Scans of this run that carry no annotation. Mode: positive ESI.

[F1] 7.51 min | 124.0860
123.084, 5.9
123.110, 3.6
124.035, 3.4
124.086, 100.0
124.130, 5.0

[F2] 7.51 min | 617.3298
153.120, 1.9
177.111, 2.2
181.130, 3.2
193.159, 2.2
197.120, 2.2
200.140, 2.1
201.169, 1.9
207.103, 1.9
222.153, 1.9
235.129, 2.0
245.119, 2.0
247.149, 2.1
257.063, 2.6
278.188, 2.1
290.216, 1.9
299.215, 1.9
309.114, 2.3
317.169, 11.8
318.175, 4.3
319.193, 6.1
327.136, 2.0
327.194, 1.9
333.187, 1.9
343.329, 2.3
381.277, 2.1
388.340, 2.1
467.360, 1.9
497.378, 3.6
498.381, 3.2
513.348, 2.5
537.436, 16.6
538.453, 2.8
614.399, 2.5
615.373, 4.3
615.423, 21.9
617.329, 100.0

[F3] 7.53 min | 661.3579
99.043, 2.2
127.111, 1.6
133.108, 1.2
155.099, 2.0
187.092, 1.2
201.164, 1.1
209.020, 1.5
213.040, 1.6
224.137, 1.4
233.111, 1.3
237.164, 1.5
248.137, 1.3
262.241, 1.2
265.119, 1.5
265.167, 1.7
267.109, 1.8
269.181, 1.3
291.174, 2.3
311.180, 1.3
317.169, 1.8
338.111, 1.2
339.251, 1.2
443.375, 1.4
471.386, 1.3
541.404, 9.5
542.416, 3.2
581.409, 2.5
581.458, 6.6
582.466, 1.4
645.492, 1.2
658.428, 2.1
658.467, 1.7
658.500, 1.3
659.364, 2.1
659.447, 4.7
661.355, 100.0

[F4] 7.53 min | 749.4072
101.069, 1.0
171.118, 0.8
183.114, 0.9
184.071, 2.1
187.073, 0.8
191.149, 0.8
193.120, 0.8
239.082, 1.1
243.215, 0.8
244.117, 1.3
261.186, 1.0
264.187, 1.0
265.104, 1.2
265.164, 1.2
267.127, 0.9
299.193, 0.9
309.136, 0.9
323.229, 1.0
361.257, 0.8
409.284, 0.8
425.288, 1.8
449.325, 1.0
453.345, 1.2
459.268, 1.1
479.362, 0.8
629.460, 6.6
630.459, 2.9
631.457, 2.3
647.474, 0.8
648.469, 1.4
649.473, 2.1
669.513, 2.0
670.520, 2.3
746.449, 1.4
747.467, 3.7
749.407, 100.0

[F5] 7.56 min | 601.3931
118.085, 1.5
163.077, 1.3
165.087, 1.3
179.139, 1.6
185.139, 2.4
199.115, 2.1
207.125, 1.5
235.166, 1.9
255.165, 1.7
259.202, 1.3
271.166, 1.2
280.268, 1.6
282.190, 1.2
290.201, 1.4
307.154, 1.2
317.174, 2.3
363.157, 6.3
364.165, 2.5
365.228, 1.2
403.324, 1.6
415.236, 1.5
423.311, 1.4
427.353, 1.5
435.328, 1.7
437.312, 1.5
520.405, 1.4
543.383, 6.4
544.402, 2.6
554.378, 1.3
581.456, 1.3
582.489, 1.3
584.348, 1.6
598.372, 1.5
599.394, 3.3
599.428, 1.8
601.390, 100.0

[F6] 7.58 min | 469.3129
93.073, 2.1
111.075, 2.9
121.105, 2.9
135.088, 1.8
161.135, 1.4
163.108, 1.7
175.148, 2.1
191.177, 1.8
195.103, 1.3
196.131, 1.6
197.111, 1.4
199.143, 1.5
201.111, 1.8
201.163, 1.3
213.165, 2.3
215.177, 2.6
225.110, 1.3
227.197, 1.5
233.131, 1.3
265.065, 1.5
275.193, 1.6
297.265, 1.6
321.324, 1.5
327.132, 1.6
327.251, 1.2
341.302, 1.3
369.369, 1.7
397.296, 1.7
410.423, 1.4
411.325, 2.1
451.315, 1.7
451.370, 2.7
466.334, 1.4
467.333, 3.0
467.363, 2.9
469.315, 100.0

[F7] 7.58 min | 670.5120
89.057, 3.5
133.087, 3.1
177.112, 5.0
211.241, 2.6
283.263, 100.0
284.263, 20.9
285.273, 3.9
375.205, 2.3
609.471, 4.2
653.480, 6.0
654.491, 2.8
667.464, 2.0
668.464, 2.4
670.510, 42.4

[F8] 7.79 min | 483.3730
81.073, 1.5
83.050, 2.7
97.099, 5.1
98.104, 1.5
99.045, 1.5
107.085, 1.6
114.062, 1.7
123.083, 1.7
125.093, 5.1
143.066, 1.4
155.076, 2.3
167.109, 1.4
179.104, 2.6
187.094, 2.1
189.106, 3.8
199.120, 2.5
201.154, 1.7
209.111, 1.5
217.155, 1.6
227.128, 3.8
249.256, 1.6
311.266, 2.0
337.300, 1.5
343.291, 1.5
397.307, 2.6
421.345, 1.7
441.352, 1.3
443.354, 1.5
445.328, 1.6
464.371, 1.6
464.405, 2.0
467.379, 2.1
481.237, 2.2
481.266, 2.0
481.360, 32.1
483.375, 100.0

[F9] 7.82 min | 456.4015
81.022, 23.4
95.084, 21.1
98.106, 28.2
123.049, 18.8
147.082, 14.0
155.062, 18.8
161.121, 13.6
165.128, 15.3
169.111, 18.2
173.119, 27.9
177.127, 17.5
190.174, 24.0
200.142, 18.8
205.118, 17.9
223.146, 23.7
229.144, 15.9
231.134, 14.3
240.245, 17.2
259.205, 22.7
265.269, 21.4
271.244, 15.9
311.301, 15.3
315.161, 15.9
355.251, 27.9
356.240, 14.9
364.201, 20.8
375.342, 44.8
386.277, 16.9
398.328, 19.2
413.346, 18.8
419.325, 18.8
421.332, 21.8
436.373, 19.5
439.348, 15.6
454.334, 53.6
456.401, 100.0

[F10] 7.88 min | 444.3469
93.073, 39.1
95.060, 40.1
97.100, 38.7
115.110, 53.8
117.090, 100.0
121.106, 41.0
127.115, 54.3
139.107, 35.4
153.092, 55.7
155.105, 34.9
158.070, 33.0
170.118, 34.0
171.093, 51.0
173.152, 67.9
175.133, 69.3
177.089, 70.3
184.136, 42.5
229.199, 31.6
231.209, 31.6
233.176, 38.7
249.247, 34.9
253.245, 33.5
265.204, 34.9
269.199, 37.7
282.222, 34.4
339.296, 44.8
363.268, 34.4
377.353, 37.7
387.315, 43.4
407.330, 35.9
414.344, 33.0
425.365, 46.2
425.417, 35.4
426.373, 61.3
427.347, 63.7
441.363, 46.2

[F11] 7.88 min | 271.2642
101.060, 9.8
123.117, 6.2
181.152, 6.5
189.999, 6.2
212.149, 8.8
215.057, 6.2
217.194, 6.2
229.188, 5.3
234.195, 5.1
235.205, 5.3
271.267, 100.0

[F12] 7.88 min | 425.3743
95.048, 28.4
95.081, 12.6
97.060, 14.5
109.100, 41.8
121.106, 13.2
125.061, 25.3
127.113, 18.9
143.070, 22.9
143.108, 11.5
147.121, 18.7
152.156, 11.0
163.152, 14.3
167.084, 15.6
175.143, 10.6
189.170, 16.5
201.163, 16.3
203.167, 12.3
204.185, 17.8
217.195, 23.8
221.185, 22.0
227.178, 17.6
236.168, 10.6
239.043, 11.9
240.184, 12.1
241.235, 11.9
243.207, 10.8
285.247, 11.5
299.278, 11.7
324.323, 25.1
337.289, 13.0
353.306, 17.0
369.315, 11.2
379.334, 13.0
395.338, 13.0
423.339, 17.6
425.372, 100.0

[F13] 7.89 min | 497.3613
80.942, 5.7
81.069, 6.0
85.065, 4.3
95.084, 7.0
107.088, 5.1
133.086, 5.7
135.076, 4.5
179.066, 5.0
185.152, 5.3
195.102, 4.3
196.097, 4.9
225.112, 5.3
229.141, 5.6
241.126, 6.4
245.182, 4.7
249.163, 4.7
249.227, 4.4
267.153, 4.9
269.229, 4.5
280.262, 4.7
297.233, 4.5
299.165, 5.3
307.300, 5.3
350.179, 5.1
378.326, 5.9
381.272, 34.0
382.265, 6.0
382.294, 4.6
383.289, 5.3
400.401, 5.3
419.366, 11.7
439.321, 10.2
459.329, 4.7
478.397, 5.1
495.364, 18.9
497.364, 100.0

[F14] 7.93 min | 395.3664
95.053, 17.1
109.062, 26.8
111.043, 33.0
121.105, 19.3
123.118, 17.4
147.112, 20.6
157.099, 16.8
159.110, 13.4
161.128, 8.4
163.141, 17.8
188.151, 14.0
189.169, 20.6
191.168, 9.0
193.120, 7.2
199.141, 34.6
201.158, 16.5
230.122, 14.6
240.226, 5.3
242.270, 4.4
248.250, 15.0
255.223, 14.3
257.153, 20.3
257.222, 9.7
313.290, 25.9
335.213, 9.7
376.309, 23.4
379.323, 8.7
393.261, 30.8
393.296, 67.9
395.369, 100.0

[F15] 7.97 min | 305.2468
89.062, 14.9
91.052, 13.7
95.079, 4.9
129.085, 12.3
163.146, 19.7
171.118, 12.6
189.135, 12.3
193.142, 17.4
219.214, 12.0
221.155, 15.1
285.202, 12.3
305.250, 100.0

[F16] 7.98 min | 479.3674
99.046, 7.2
107.083, 6.5
123.082, 8.6
151.118, 9.5
153.087, 11.9
167.073, 12.9
176.116, 7.2
180.092, 5.9
183.143, 8.8
207.089, 6.5
213.107, 5.2
215.183, 5.9
223.132, 55.1
237.114, 7.3
239.146, 8.5
241.142, 6.1
258.182, 6.3
268.171, 10.8
280.253, 6.5
283.188, 6.8
295.156, 6.9
331.269, 9.1
337.176, 9.2
337.272, 6.0
361.132, 5.2
366.392, 7.0
415.339, 6.3
445.374, 10.1
463.019, 7.0
463.325, 5.5
464.465, 5.1
476.299, 6.0
477.308, 10.1
477.378, 12.3
477.414, 6.3
479.361, 100.0

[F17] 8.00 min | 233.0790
232.057, 15.1
233.077, 100.0
233.217, 13.3

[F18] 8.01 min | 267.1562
111.076, 7.7
144.105, 8.5
156.114, 10.5
171.120, 14.1
221.120, 7.3
237.184, 11.7
265.254, 9.5
267.155, 100.0

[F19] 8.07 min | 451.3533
95.089, 79.2
125.055, 52.6
133.100, 57.0
147.111, 40.7
151.107, 44.4
151.146, 60.7
161.129, 41.5
169.110, 60.7
171.143, 42.2
175.141, 54.8
177.124, 37.8
179.178, 44.4
180.151, 40.7
181.120, 39.2
187.142, 94.8
188.162, 46.7
189.161, 56.3
201.167, 100.0
203.174, 41.5
203.196, 53.3
207.096, 40.7
213.162, 47.4
233.147, 39.2
241.181, 81.4
241.220, 52.6
265.143, 38.5
299.206, 40.0
301.213, 54.1
307.236, 38.5
329.266, 39.2
335.230, 38.5
355.310, 36.3
433.338, 48.1
434.368, 40.7
449.309, 62.9
449.327, 80.7

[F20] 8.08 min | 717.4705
169.099, 1.7
169.120, 1.6
184.071, 1.4
191.053, 1.4
193.085, 1.4
201.170, 1.7
223.095, 1.5
256.119, 1.4
269.241, 1.8
281.177, 1.7
281.249, 1.4
282.180, 1.6
293.179, 2.0
307.151, 1.8
312.291, 1.5
332.186, 1.5
355.313, 1.6
373.225, 1.7
415.237, 1.6
417.225, 1.7
425.376, 1.4
433.205, 3.1
451.204, 1.4
553.390, 1.8
598.422, 1.5
599.428, 1.5
617.484, 1.4
639.493, 1.5
655.480, 1.6
659.465, 5.4
660.482, 3.3
662.464, 1.4
689.456, 1.4
715.435, 1.7
715.484, 5.9
717.475, 100.0

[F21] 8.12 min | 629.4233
95.047, 5.0
105.071, 5.0
135.115, 10.5
139.115, 4.4
140.071, 5.6
157.120, 5.2
166.058, 6.6
166.097, 4.6
184.111, 4.4
200.152, 6.7
241.135, 6.2
253.109, 5.2
253.145, 4.9
298.139, 7.3
309.089, 6.0
312.302, 6.4
317.179, 9.4
321.257, 5.6
341.204, 4.6
364.174, 6.0
370.257, 4.7
392.289, 5.7
393.367, 6.9
407.337, 4.7
481.340, 4.5
515.239, 4.7
553.415, 5.9
561.380, 4.4
571.382, 5.7
571.415, 7.5
572.402, 6.9
583.358, 4.6
611.444, 8.6
626.432, 7.4
627.438, 10.3
629.421, 100.0

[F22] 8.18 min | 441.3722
97.097, 11.3
105.067, 10.4
117.070, 10.2
147.119, 10.0
171.105, 15.5
172.114, 11.3
189.164, 21.3
201.160, 10.2
205.195, 8.1
207.209, 8.1
215.169, 10.2
220.183, 16.2
237.140, 10.7
237.186, 16.7
255.211, 10.4
257.193, 17.4
257.236, 13.9
259.252, 9.5
261.215, 12.0
267.082, 15.7
267.269, 11.8
268.138, 8.8
281.214, 8.8
287.229, 11.8
287.252, 7.9
301.271, 11.1
316.276, 14.4
321.307, 18.8
359.255, 7.9
423.313, 13.0
423.377, 8.3
439.326, 8.8
439.366, 19.2
439.403, 9.7
439.477, 16.4
441.377, 100.0

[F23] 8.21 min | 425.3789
95.083, 59.1
111.114, 47.4
125.055, 78.1
147.083, 38.0
161.134, 73.0
162.097, 32.8
163.146, 37.2
169.121, 36.5
173.093, 36.5
175.149, 35.0
177.166, 35.8
181.156, 48.2
189.164, 29.2
191.177, 32.8
195.209, 35.8
203.182, 39.4
205.192, 49.6
217.197, 67.9
223.130, 25.5
228.183, 51.8
229.188, 30.7
245.227, 33.6
267.267, 45.2
269.223, 29.9
282.228, 42.3
331.150, 29.9
345.302, 49.6
367.327, 37.2
389.380, 46.7
389.426, 28.5
397.229, 45.2
407.361, 67.2
408.223, 34.3
409.253, 30.7
423.155, 27.0
423.326, 100.0

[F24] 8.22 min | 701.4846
92.059, 4.5
95.047, 4.9
121.096, 3.9
147.119, 5.5
195.132, 3.6
201.152, 6.9
203.132, 5.4
211.128, 4.0
213.158, 3.4
216.122, 3.4
265.025, 4.1
265.147, 4.0
299.144, 4.2
307.185, 3.8
323.246, 4.4
344.235, 4.4
360.208, 3.6
363.207, 3.3
364.332, 3.4
389.229, 3.6
391.239, 3.7
401.226, 7.1
403.253, 10.5
410.301, 4.0
429.259, 5.2
447.190, 3.6
469.308, 4.1
509.452, 5.3
586.386, 4.6
613.427, 3.4
620.475, 3.4
625.488, 3.6
698.468, 6.1
699.476, 15.2
699.527, 4.9
701.475, 100.0

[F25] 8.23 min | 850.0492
125.063, 14.0
143.103, 8.5
159.109, 9.5
177.048, 14.6
219.105, 10.3
231.168, 8.3
235.134, 8.3
239.094, 10.6
239.165, 10.9
244.923, 9.0
247.936, 11.1
251.093, 11.4
259.124, 8.5
263.242, 9.3
281.172, 9.8
299.925, 8.7
305.149, 8.3
349.196, 16.5
351.269, 9.3
421.220, 9.0
441.350, 8.8
441.993, 8.8
447.275, 9.0
451.948, 8.8
481.226, 13.0
633.429, 9.0
675.997, 27.4
695.979, 11.2
731.542, 9.5
749.532, 12.4
808.009, 100.0
809.019, 30.7
847.539, 17.0
847.574, 10.3
847.640, 9.1
850.051, 30.7

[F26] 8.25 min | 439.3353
93.067, 20.5
95.050, 16.3
95.083, 25.0
119.084, 12.5
139.075, 42.7
147.112, 18.4
151.109, 15.6
174.128, 13.5
186.145, 19.4
191.177, 16.7
197.122, 21.5
209.112, 11.5
221.153, 16.0
257.146, 18.1
259.234, 10.8
267.274, 18.4
277.277, 14.9
296.200, 22.9
308.195, 15.3
315.304, 11.1
397.334, 13.5
421.296, 16.0
423.357, 12.8
437.217, 19.4
437.367, 32.3
439.336, 100.0

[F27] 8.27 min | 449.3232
95.088, 57.6
97.063, 49.1
147.113, 83.9
161.127, 36.4
191.144, 80.5
201.161, 35.6
233.190, 42.4
249.165, 83.0
263.232, 37.3
267.167, 25.4
280.184, 37.3
288.206, 44.0
336.280, 32.2
386.338, 43.2
390.335, 44.0
393.363, 100.0
394.018, 20.3
402.330, 30.5
411.361, 46.6
412.381, 58.4
413.296, 24.6
434.340, 35.6
446.378, 29.7
447.283, 20.3
447.325, 48.3

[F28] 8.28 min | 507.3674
80.947, 16.7
101.057, 11.6
115.072, 11.8
123.114, 15.5
125.096, 11.1
135.082, 12.1
147.079, 12.5
151.081, 11.1
151.147, 14.1
160.095, 17.2
171.114, 12.8
189.097, 21.1
189.163, 10.7
191.142, 20.9
195.168, 15.8
207.100, 18.1
217.105, 11.1
223.137, 9.7
224.137, 7.9
233.121, 11.8
249.204, 17.6
252.164, 15.3
253.268, 16.2
261.135, 13.0
268.099, 8.8
325.200, 16.9
349.186, 10.7
405.331, 14.6
415.321, 9.3
447.388, 8.6
467.334, 10.0
490.384, 11.6
505.296, 8.1
505.376, 21.8
505.421, 11.8
507.365, 100.0

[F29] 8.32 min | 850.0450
111.075, 7.5
143.104, 7.7
164.111, 9.6
177.172, 8.1
205.134, 8.3
211.213, 9.2
217.182, 8.4
227.992, 7.6
229.923, 7.6
233.154, 7.6
261.149, 10.5
296.225, 7.3
299.930, 8.6
302.226, 7.3
317.943, 8.4
319.937, 8.0
351.182, 11.8
367.136, 11.1
403.265, 8.1
419.331, 8.8
433.220, 7.6
434.222, 9.4
481.355, 10.5
484.376, 10.2
543.960, 7.9
563.972, 14.3
655.929, 7.3
655.963, 9.0
663.447, 10.4
675.989, 20.2
734.450, 7.5
807.999, 100.0
809.001, 10.2
835.517, 9.8
847.577, 50.4
850.051, 48.4

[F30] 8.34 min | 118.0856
118.084, 100.0
118.120, 10.5

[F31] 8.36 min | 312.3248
102.089, 8.5
167.145, 12.5
199.111, 9.9
199.142, 5.2
203.135, 8.2
237.106, 17.2
238.223, 11.7
251.237, 9.6
253.101, 6.8
270.278, 9.1
271.285, 6.6
275.271, 9.1
293.173, 7.3
293.276, 4.2
295.220, 7.0
299.252, 9.2
312.322, 100.0

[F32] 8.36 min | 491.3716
104.067, 9.6
127.112, 6.5
149.128, 3.4
179.142, 8.2
184.989, 5.2
187.144, 8.2
189.090, 16.1
207.101, 5.8
217.121, 6.7
233.115, 42.3
234.120, 11.1
235.131, 41.5
236.136, 8.7
237.109, 3.7
251.118, 4.9
262.144, 5.7
267.172, 6.9
273.252, 6.5
283.112, 2.9
319.295, 4.7
375.207, 3.0
383.244, 3.7
435.362, 4.7
441.306, 5.0
443.242, 4.0
472.381, 2.1
487.976, 2.2
488.340, 5.3
488.403, 5.2
489.283, 5.9
489.353, 100.0
491.364, 89.6

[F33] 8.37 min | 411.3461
107.085, 10.9
119.083, 9.5
131.079, 7.9
161.096, 5.1
161.126, 5.8
171.108, 8.0
178.132, 7.2
189.006, 5.4
195.061, 7.0
213.170, 3.8
253.189, 5.8
315.201, 4.6
315.218, 3.9
339.280, 5.7
394.407, 5.8
407.934, 2.1
408.323, 3.7
409.254, 8.7
411.342, 100.0

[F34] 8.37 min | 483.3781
85.030, 14.0
95.048, 13.2
95.081, 19.7
99.045, 13.4
123.082, 15.1
135.114, 5.2
137.059, 13.8
162.062, 15.3
167.107, 11.7
179.110, 14.0
180.106, 9.2
181.122, 12.2
197.118, 23.3
198.119, 11.9
207.105, 7.8
211.133, 87.2
233.178, 10.1
247.138, 10.1
267.166, 9.9
285.277, 17.4
311.258, 8.4
319.201, 7.1
327.129, 7.3
401.920, 14.3
403.336, 6.7
407.329, 4.8
447.348, 9.8
465.350, 6.1
465.388, 7.1
465.442, 3.8
467.408, 4.2
481.246, 12.4
481.367, 22.8
481.432, 8.4
481.553, 9.4
483.380, 100.0

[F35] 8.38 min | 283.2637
81.067, 19.8
97.105, 32.0
123.112, 24.5
164.148, 16.2
195.139, 26.3
209.079, 14.4
219.202, 15.5
220.212, 78.1
237.223, 76.3
265.140, 33.4
283.260, 100.0

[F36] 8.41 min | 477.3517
107.046, 7.2
119.085, 4.8
123.076, 3.6
135.116, 2.7
161.132, 3.0
171.018, 2.9
176.149, 4.6
190.877, 1.3
195.068, 3.9
209.117, 1.0
213.218, 3.7
221.104, 5.1
221.187, 2.9
237.168, 3.9
251.127, 3.1
267.168, 3.3
291.152, 3.2
319.197, 4.0
347.186, 3.9
362.276, 2.3
363.215, 1.3
374.308, 2.8
409.331, 2.3
417.254, 5.0
441.287, 4.6
475.341, 8.2
475.377, 3.0
475.419, 2.2
475.519, 1.7
477.355, 100.0

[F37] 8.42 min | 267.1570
109.063, 8.5
167.099, 6.7
203.177, 2.4
212.106, 2.7
233.159, 10.9
267.155, 100.0

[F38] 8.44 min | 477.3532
116.995, 13.6
125.098, 9.1
145.099, 6.8
155.111, 15.1
161.097, 6.3
169.194, 9.3
175.109, 11.1
183.140, 6.6
189.136, 12.1
193.078, 6.5
211.087, 6.6
217.119, 8.5
222.168, 16.4
233.109, 6.6
233.172, 7.8
237.109, 7.0
250.070, 9.6
301.216, 6.0
311.299, 11.4
315.263, 8.8
317.178, 6.0
335.189, 6.0
343.190, 2.7
362.203, 5.0
387.250, 2.8
393.295, 7.6
418.260, 9.3
419.275, 6.8
425.376, 6.6
435.377, 3.3
439.343, 5.6
457.372, 8.3
461.385, 5.6
475.322, 11.8
475.407, 3.5
477.357, 100.0

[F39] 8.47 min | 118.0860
118.085, 100.0
118.111, 22.4
118.233, 3.7

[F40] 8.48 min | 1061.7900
101.098, 5.2
115.111, 42.5
117.089, 17.8
147.077, 5.2
159.136, 6.6
173.153, 100.0
174.156, 10.2
175.132, 10.2
177.145, 6.0
191.161, 7.8
217.182, 4.0
218.179, 4.3
231.192, 56.2
232.201, 4.9
233.178, 8.2
249.205, 22.0
289.239, 18.2
291.217, 9.4
293.125, 4.3
307.247, 15.7
308.258, 4.3
347.284, 12.8
349.261, 4.9
406.319, 8.8
407.288, 5.1
423.328, 8.2
464.367, 4.6
523.400, 5.0
539.244, 4.1
549.294, 4.3
565.337, 4.0
565.386, 4.1
589.413, 7.2
1058.744, 5.0
1059.702, 5.6
1061.802, 19.8

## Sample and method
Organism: Homo sapiens
Mass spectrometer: maXis
Preparation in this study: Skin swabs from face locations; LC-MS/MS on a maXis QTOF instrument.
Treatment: Colgate facial cleanser
Material: facial skin swab
Time: day 1, 4 hours after first use
Project: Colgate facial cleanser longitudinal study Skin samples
